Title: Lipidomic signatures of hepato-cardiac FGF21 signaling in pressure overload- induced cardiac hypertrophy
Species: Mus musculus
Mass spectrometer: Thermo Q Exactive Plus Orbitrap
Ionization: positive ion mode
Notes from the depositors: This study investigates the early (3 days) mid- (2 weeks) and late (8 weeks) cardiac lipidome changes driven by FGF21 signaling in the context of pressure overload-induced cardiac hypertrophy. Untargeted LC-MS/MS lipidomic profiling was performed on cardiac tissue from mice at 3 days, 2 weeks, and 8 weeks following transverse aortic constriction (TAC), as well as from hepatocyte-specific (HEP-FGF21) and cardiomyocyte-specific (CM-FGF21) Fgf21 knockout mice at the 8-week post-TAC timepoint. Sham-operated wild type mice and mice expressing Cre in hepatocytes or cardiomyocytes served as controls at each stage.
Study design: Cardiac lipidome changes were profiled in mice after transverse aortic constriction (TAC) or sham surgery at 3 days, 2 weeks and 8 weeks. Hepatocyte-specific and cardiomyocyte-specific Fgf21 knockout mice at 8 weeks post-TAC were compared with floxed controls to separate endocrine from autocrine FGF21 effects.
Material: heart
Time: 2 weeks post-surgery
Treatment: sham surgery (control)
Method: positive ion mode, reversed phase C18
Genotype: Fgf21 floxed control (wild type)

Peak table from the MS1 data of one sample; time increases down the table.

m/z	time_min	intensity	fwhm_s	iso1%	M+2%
504.3161	16.35	1.2e5	160	-	-
986.8835	16.39	1.2e6	12	-	-
1012.8981	16.39	9.2e5	10	-	-
476.3216	16.39	2.9e5	236	-	-
313.2731	16.39	2.2e5	109	-	-
378.2482	16.39	2.0e5	232	-	-
179.1066	16.39	1.5e5	179	-	-
548.3795	16.39	1.5e5	159	-	-
492.3166	16.39	1.4e5	181	-	-
168.1575	16.39	1.2e5	62	-	-
388.2328	16.39	1.1e5	157	-	-
1004.8373	16.42	1.5e6	8	62	-
959.8017	16.42	1.0e6	10	63	-
406.2796	16.42	3.5e5	221	-	-
394.2796	16.42	1.9e5	221	-	-
652.6718	16.42	1.4e5	182	-	-
462.3423	16.42	1.2e5	70	-	-
807.5731	16.42	1.2e5	67	-	-
1062.9408	16.45	1.6e6	8	-	-
994.8778	16.45	1.5e6	8	60	-
1036.9250	16.45	1.1e6	11	-	-
1074.9410	16.45	8.1e5	8	-	-
1088.9569	16.45	6.5e5	17	-	-
1009.8177	16.45	3.9e5	17	75	-
708.5117	16.45	9.5e4	74	-	-
838.7859	16.49	9.6e5	9	-	-
980.8392	16.49	9.0e5	13	71	-
1056.8921	16.49	3.8e5	19	84	-
1076.9563	16.53	9.8e5	9	71	-
1064.9560	16.53	9.2e5	11	77	-
1090.9718	16.53	8.2e5	9	83	-
1011.8337	16.53	4.5e5	9	79	-
943.8269	16.53	3.0e5	15	-	-
886.8225	16.56	1.6e6	6	58	-
992.8634	16.56	1.5e6	9	-	-
1102.9726	16.56	3.8e5	19	80	-
1082.9085	16.56	1.3e5	19	-	-
962.8532	16.60	9.9e5	13	64	-
388.2690	16.60	3.6e5	224	-	-
1059.9129	16.60	2.1e5	17	-	-
458.4203	16.60	9.3e4	144	-	-
961.8186	16.63	1.4e6	9	-	-
936.8088	16.63	1.1e6	15	42	-
894.8487	16.63	9.3e5	9	-	-
909.7880	16.63	9.3e5	9	-	-
577.5187	16.63	7.0e5	9	-	-
936.8942	16.63	6.3e5	11	-	-
603.5347	16.63	5.9e5	9	-	-
950.9024	16.63	5.5e5	17	-	-
1001.9025	16.63	5.4e5	9	-	-
963.8266	16.63	5.3e5	6	-	-
1014.9148	16.63	5.0e5	9	-	-
432.2953	16.63	3.2e5	212	-	-
462.3059	16.63	2.9e5	223	-	-
434.3110	16.63	2.2e5	226	-	-
400.2691	16.63	1.7e5	169	-	-
520.3481	16.63	1.6e5	186	-	-
352.3053	16.63	1.1e5	150	-	-
565.5669	16.63	8.8e4	103	-	-
982.8545	16.67	1.4e6	11	-	-
1052.9563	16.67	1.2e6	11	73	-
1066.9719	16.67	1.0e6	13	70	-
987.8334	16.67	4.3e5	11	72	-
1116.9877	16.67	2.2e5	19	-	-
330.2642	16.67	9.3e4	155	-	-
1090.9729	16.70	7.5e5	9	-	-
1058.9093	16.70	2.6e5	36	-	-
666.6876	16.70	9.6e4	146	-	-
430.3890	16.70	9.6e4	153	-	-
892.8329	16.74	1.1e6	8	61	-
1050.9417	16.74	8.9e5	9	72	-
1064.9570	16.74	4.7e5	11	-	-
1078.9719	16.74	3.9e5	15	68	-
1092.9874	16.74	3.8e5	10	73	-
888.8380	16.78	1.6e6	5	61	-
1034.9086	16.78	1.6e6	15	74	-
1104.9890	16.78	2.9e5	17	73	-
1119.0042	16.78	2.4e5	19	-	-
990.8846	16.81	7.5e5	6	71	-
914.8539	16.81	5.9e5	8	65	-
1034.9460	16.83	2.5e5	10	72	-
1048.9622	16.83	2.2e5	10	-	-
625.6442	16.83	7.2e4	136	-	-
418.2432	16.83	6.9e4	24	-	-
212.1278	16.84	6.8e4	12	-	-
959.8612	16.88	1.3e6	6	-	-
990.9415	16.88	1.1e6	6	75	-
933.8467	16.88	1.1e6	6	-	-
963.8350	16.88	9.1e5	8	83	33
989.8502	16.88	6.7e5	5	69	28
937.8197	16.88	6.2e5	7	72	-
1001.9057	16.88	2.7e5	6	-	-
806.7956	16.88	1.9e5	5	-	-
394.3524	16.88	1.1e5	161	-	-
1469.0176	16.88	7.9e4	7	-	-
1010.9104	16.90	1.7e6	6	66	-
922.8802	16.90	6.2e5	6	-	-
1060.9265	16.90	4.4e5	6	84	-
964.9265	16.90	4.2e5	4	-	-
1080.9885	16.90	2.3e5	11	93	-
1095.0041	16.90	2.3e5	13	71	-
1050.9782	16.90	1.9e5	4	70	-
966.8842	16.92	9.3e5	6	67	-
1008.9296	16.92	2.8e5	8	69	-
940.8696	16.94	7.5e5	4	70	-
982.9167	16.94	2.5e5	5	-	-
1120.0084	16.94	1.9e5	15	-	-
1024.9621	16.94	1.6e5	4	-	-
1036.9256	16.95	6.6e5	10	65	-
858.8276	16.95	1.9e5	4	-	-
1107.0023	16.95	1.4e5	18	72	-
1090.9751	16.95	8.6e4	8	-	-
1008.8958	16.97	1.0e6	4	68	-
1078.9736	16.97	4.0e5	9	68	-
1050.9431	16.97	3.5e5	8	-	-
832.8121	16.97	2.4e5	3	-	-
988.9001	16.97	9.0e4	10	-	-
946.8804	16.98	1.6e6	8	64	-
998.9116	16.98	7.9e5	7	-	-
920.8648	16.98	7.3e5	6	62	-
951.8361	16.98	1.2e5	5	-	-
972.8958	17.01	1.7e6	8	68	-
916.8698	17.01	1.1e6	6	62	-
942.8857	17.01	4.8e5	6	66	-
894.8491	17.01	2.8e5	6	63	-
978.8546	17.01	9.3e4	5	-	-
890.8541	17.03	8.2e5	7	61	-
932.9014	17.03	3.2e5	6	71	-
992.9007	17.07	5.0e5	6	69	-
1056.9891	17.08	1.2e6	9	71	-
1071.0052	17.08	1.1e6	8	76	-
1054.9742	17.08	7.8e5	6	84	-
966.8852	17.08	5.4e5	5	63	-
1083.0049	17.08	5.4e5	6	77	-
1097.0207	17.08	4.7e5	4	74	32
1017.8825	17.08	2.0e5	6	-	-
1044.9890	17.10	1.2e6	7	73	26
976.9277	17.10	8.2e5	5	71	-
965.8512	17.10	4.0e5	5	69	24
961.8764	17.10	3.2e5	4	-	-
908.8645	17.12	9.5e5	4	69	-
1018.9740	17.12	5.8e5	5	68	-
950.9120	17.12	3.3e5	5	-	-
834.8278	17.12	2.7e5	8	56	-
992.9592	17.12	2.3e5	4	-	-
1020.9318	17.12	1.0e5	6	-	-
994.9169	17.14	3.6e5	4	78	-
1036.9630	17.14	1.2e5	6	82	-
968.9016	17.17	3.2e5	5	68	-
1010.9489	17.17	1.2e5	6	-	-
1107.0075	17.17	8.7e4	6	-	-
860.8440	17.19	1.3e5	5	65	-
886.8596	17.19	8.7e4	4	-	-
1026.9435	17.20	1.8e5	4	-	-
974.9123	17.21	7.8e5	6	69	-
1127.0636	17.21	2.7e5	3	93	-
760.5860	17.21	6.7e4	86	-	-
1000.9279	17.23	5.9e5	7	71	-
918.8860	17.23	5.5e5	6	61	20
948.8969	17.23	4.1e5	5	68	-
960.9334	17.23	2.3e5	6	79	-
970.9170	17.23	2.1e5	4	70	-
619.6032	17.23	2.1e5	4	-	-
922.8809	17.23	1.8e5	7	67	-
988.9626	17.23	1.4e5	5	-	-
1002.9797	17.23	1.3e5	5	75	-
991.9443	17.23	1.1e5	15	-	-
944.9018	17.24	4.8e5	5	62	-
892.8705	17.24	4.4e5	5	63	-
934.9179	17.24	2.2e5	4	-	-
986.9490	17.24	1.9e5	5	71	-
1014.9787	17.24	1.1e5	4	-	-
1014.9433	17.29	1.5e6	7	72	-
1056.9910	17.29	5.8e5	8	80	-
1099.0376	17.29	3.6e5	7	75	29
1085.0218	17.29	3.4e5	9	80	-
1019.8988	17.29	1.2e5	6	-	-
1055.9708	17.29	6.9e4	6	-	-
1030.9751	17.30	8.4e5	5	70	34
1059.0047	17.30	5.0e5	6	64	27
1040.9590	17.30	4.4e5	5	73	-
1083.0069	17.30	1.8e5	4	67	-
1073.0213	17.32	4.7e5	6	79	30
993.8831	17.32	1.7e5	5	70	-
962.9119	17.34	9.6e5	5	66	23
1004.9593	17.34	3.8e5	5	79	-
936.8964	17.34	3.0e5	5	65	-
1047.0059	17.34	2.4e5	5	-	-
1066.9741	17.34	7.8e4	6	-	-
862.8592	17.36	3.4e5	5	56	-
978.9437	17.36	1.3e5	8	-	-
1022.9468	17.36	1.1e5	6	-	-
888.8751	17.39	1.0e5	4	-	-
1002.9430	17.42	3.2e5	7	71	-
950.9117	17.42	1.2e5	6	74	-
736.5431	17.42	8.2e4	143	-	-
946.9168	17.43	3.1e5	4	74	-
976.9272	17.43	2.0e5	6	77	-
1028.9588	17.43	1.9e5	7	-	-
988.9641	17.43	1.5e5	4	-	-
920.9009	17.45	2.6e5	3	67	-
972.9323	17.45	1.5e5	5	74	-
676.6721	17.45	7.7e4	123	-	-
1042.9742	17.48	4.8e5	6	69	-
1085.0222	17.48	1.6e5	7	88	-
1113.0529	17.48	1.2e5	8	77	-
1127.0688	17.48	1.1e5	6	-	-
1211.1818	17.48	6.7e4	4	-	-
1068.9904	17.49	9.8e4	6	92	-
1016.9586	17.51	7.6e5	5	73	24
1059.0063	17.51	2.7e5	6	86	43
1101.0530	17.51	1.9e5	5	74	-
1087.0365	17.51	1.8e5	6	73	-
1236.1938	17.51	7.5e4	3	-	-
512.5040	17.51	7.1e4	129	-	-
990.9429	17.53	3.6e5	4	71	-
1032.9908	17.53	1.7e5	4	72	-
1075.0373	17.53	1.0e5	3	-	-
1095.0059	17.54	1.7e5	3	83	-
964.9272	17.54	1.3e5	5	56	-
890.8902	17.56	7.2e5	4	64	17
1030.9741	17.60	1.6e5	5	70	-
974.9480	17.63	1.2e5	4	-	-
1109.0219	17.63	9.9e4	3	-	-
1004.9586	17.63	8.8e4	4	-	-
1173.0515	17.66	1.5e5	12	72	-
1238.2089	17.66	7.4e4	4	-	-
1277.1663	17.67	3.6e5	3	-	-
1044.9894	17.68	4.0e5	5	74	26
1087.0371	17.68	9.6e4	4	-	-
1147.0363	17.68	8.3e4	7	-	-
779.5933	17.68	8.2e4	8	-	-
665.4603	17.68	7.8e4	122	-	-
1097.0211	17.70	3.1e5	3	-	-
1071.0054	17.70	2.0e5	6	62	-
492.3531	17.70	1.1e5	155	-	-
433.2989	17.70	8.1e4	136	-	-
402.3211	17.70	7.7e4	121	-	-
278.1748	17.70	7.4e4	126	-	-
263.0812	17.70	7.3e4	16	-	-
405.2676	17.70	6.8e4	49	-	-
568.5666	17.70	6.8e4	97	-	-
1018.9737	17.72	1.9e5	4	-	-
1167.0948	17.72	1.3e5	4	-	-
508.3483	17.72	9.3e4	121	-	-
786.7006	17.72	9.0e4	136	-	-
653.6753	17.72	6.9e4	59	-	-
1123.0368	17.73	8.9e5	5	78	30
1165.0848	17.73	3.1e5	4	-	-
1193.1148	17.73	2.4e5	4	-	-
372.2740	17.73	1.8e5	235	-	-
1149.0523	17.76	1.2e5	5	91	-
1175.0680	17.80	1.3e5	7	74	-
1073.0214	17.87	1.2e5	4	92	-
1125.0529	17.88	9.3e5	4	78	32
1167.1008	17.88	3.2e5	4	93	47
1099.0371	17.90	3.0e5	4	83	-
1195.1298	17.90	2.7e5	4	-	-
425.4907	17.90	1.9e5	237	-	-
476.3583	17.90	7.3e4	110	-	-
406.2435	17.90	7.1e4	113	-	-
1151.0685	17.92	8.1e5	3	80	34
1193.1161	17.92	2.4e5	3	-	-
1221.1466	17.92	2.2e5	3	81	-
1235.1626	17.92	1.7e5	3	-	-
1201.0828	17.92	1.3e5	10	82	-
1177.0836	17.93	1.0e5	6	90	-
1139.0685	17.97	1.5e5	3	77	-
1203.0972	17.97	1.1e5	6	-	-
1291.1825	17.98	3.2e5	3	105	-
1153.0843	18.06	7.3e5	5	87	35
1127.0686	18.06	3.3e5	5	89	37
1195.1321	18.06	2.8e5	3	84	60
1223.1619	18.06	2.2e5	3	67	-
1237.1778	18.06	1.8e5	3	87	-
1169.1165	18.06	1.2e5	4	79	-
1211.1613	18.06	9.6e4	3	81	-
1179.1002	18.07	2.3e5	4	91	48
1399.3134	18.10	2.5e5	3	104	-
612.5567	18.10	8.3e4	143	-	-
422.2695	18.10	6.8e4	82	-	-
562.4031	18.13	7.1e4	97	-	-
512.4160	18.17	1.3e5	153	-	-
492.4047	18.17	1.3e5	135	-	-
227.2005	18.17	8.1e4	126	-	-
193.1223	18.18	9.7e4	160	-	-
1197.1478	18.20	1.2e5	4	82	-
1239.1935	18.20	7.6e4	3	-	-
1181.1159	18.21	3.5e5	5	86	39
1155.1002	18.21	2.9e5	4	86	40
1129.0844	18.21	1.3e5	3	-	-
1223.1632	18.21	1.3e5	3	88	82
414.3212	18.21	9.1e4	153	-	-
1251.1938	18.21	8.5e4	3	-	-
479.3926	18.22	9.4e4	137	-	-
436.2850	18.22	6.8e4	67	-	-
1207.1313	18.23	8.8e4	3	-	-
722.5275	18.26	3.0e5	155	-	-
372.3106	18.26	8.2e4	142	-	-
530.3328	18.27	7.2e4	115	-	-
536.3434	18.29	6.8e4	107	-	-
195.1379	18.33	1.1e5	151	-	-
472.3564	18.33	1.0e5	85	-	-
1183.1313	18.35	1.9e5	4	83	-
1209.1467	18.35	1.3e5	4	99	-
188.0535	18.35	6.7e4	43	-	-
422.3838	18.42	8.0e4	123	-	-
534.3277	18.44	7.4e4	112	-	-
600.4686	18.45	8.9e4	146	-	-
660.4896	18.48	2.8e5	204	-	-
1211.1624	18.48	9.7e4	3	96	-
556.4422	18.49	1.2e5	159	-	-
560.3793	18.49	9.7e4	123	-	-
392.2871	18.49	9.3e4	131	-	-
723.5308	18.51	1.5e5	160	-	-
501.3996	18.51	9.7e4	112	-	-
466.4103	18.51	8.1e4	121	-	-
447.3146	18.52	8.4e4	114	-	-
187.1053	18.52	8.3e4	71	-	-
548.3430	18.52	8.3e4	125	-	-
486.3064	18.52	7.2e4	111	-	-
526.2931	18.53	1.0e5	11	-	-
455.3876	18.53	8.1e4	97	-	-
604.4060	18.53	7.2e4	113	-	-
534.3636	18.55	1.2e5	136	-	-
584.4737	18.55	9.0e4	138	-	-
459.3614	18.55	8.8e4	85	-	-
400.3055	18.55	8.5e4	149	-	-
408.2535	18.55	8.2e4	104	-	-
374.2169	18.55	7.9e4	139	-	-
348.2376	18.56	1.8e5	231	-	-
480.3169	18.56	6.9e4	116	-	-
177.1274	18.56	6.7e4	112	-	-
342.2632	18.56	6.6e4	51	-	-
308.1854	18.57	7.8e4	139	-	-
458.3111	18.59	1.5e5	210	-	-
518.3689	18.59	1.1e5	166	-	-
223.1328	18.59	6.7e4	108	-	-
588.4109	18.59	6.6e4	85	-	-
473.3772	18.60	3.1e5	103	-	-
516.3322	18.60	2.5e5	169	-	-
420.2953	18.60	2.3e5	221	-	-
546.3637	18.60	1.0e5	151	-	-
490.3011	18.60	9.7e4	155	-	-
255.1588	18.60	7.4e4	128	-	-
384.3469	18.60	7.0e4	121	-	-
366.2481	18.62	1.6e5	205	-	-
160.0863	18.62	7.3e4	97	-	-
779.5935	18.62	6.9e4	51	-	-
227.1276	18.64	1.2e5	153	-	-
532.3847	18.64	9.6e4	153	-	-
358.2586	18.65	2.2e5	229	-	-
236.1643	18.65	8.3e4	142	-	-
219.1379	18.65	7.9e4	135	-	-
195.1016	18.65	6.7e4	103	-	-
362.2530	18.66	2.3e5	223	-	-
244.1905	18.66	8.9e4	136	-	-
658.5107	18.66	8.3e4	135	-	-
506.4205	18.66	7.4e4	101	-	-
617.4667	18.69	1.1e5	150	-	-
350.2532	18.69	6.9e4	111	-	-
332.2093	18.69	6.6e4	37	-	-
529.4400	18.71	4.4e5	107	-	-
448.3267	18.71	1.7e5	184	-	-
183.1015	18.71	1.3e5	169	-	-
573.4404	18.71	1.2e5	159	-	-
197.1172	18.71	7.5e4	118	-	-
441.3719	18.71	7.4e4	76	-	-
251.1640	18.71	7.1e4	71	-	-
151.1117	18.71	6.8e4	108	-	-
486.3431	18.72	1.3e5	167	-	-
678.4791	18.72	9.0e4	129	-	-
501.4085	18.74	1.1e6	123	32	-
478.3891	18.74	3.0e5	155	-	-
543.4557	18.74	1.2e5	81	-	-
380.2640	18.74	9.5e4	136	-	-
181.1222	18.74	9.1e4	140	-	-
378.2121	18.74	9.0e4	137	-	-
428.3369	18.74	7.8e4	129	-	-
171.1015	18.74	7.8e4	123	-	-
235.1691	18.74	7.1e4	117	-	-
765.5779	18.75	8.6e5	157	-	-
484.3843	18.75	3.8e5	331	28	-
402.2848	18.75	2.9e5	188	22	-
370.2584	18.75	1.4e5	154	-	-
450.3576	18.75	1.1e5	135	-	-
540.4474	18.75	1.1e5	161	-	-
458.3409	18.75	1.0e5	61	-	-
346.2584	18.75	1.0e5	165	-	-
478.3376	18.75	1.0e5	152	-	-
267.1588	18.75	9.9e4	153	-	-
562.3588	18.75	9.1e4	141	-	-
253.1432	18.75	8.0e4	122	-	-
348.2012	18.75	7.7e4	124	-	-
540.5353	18.75	7.7e4	124	-	-
500.3588	18.75	7.5e4	121	-	-
574.3951	18.75	7.2e4	94	-	-
562.3948	18.75	6.8e4	48	-	-
516.3900	18.75	6.8e4	104	-	-
469.4034	18.75	6.8e4	48	-	-
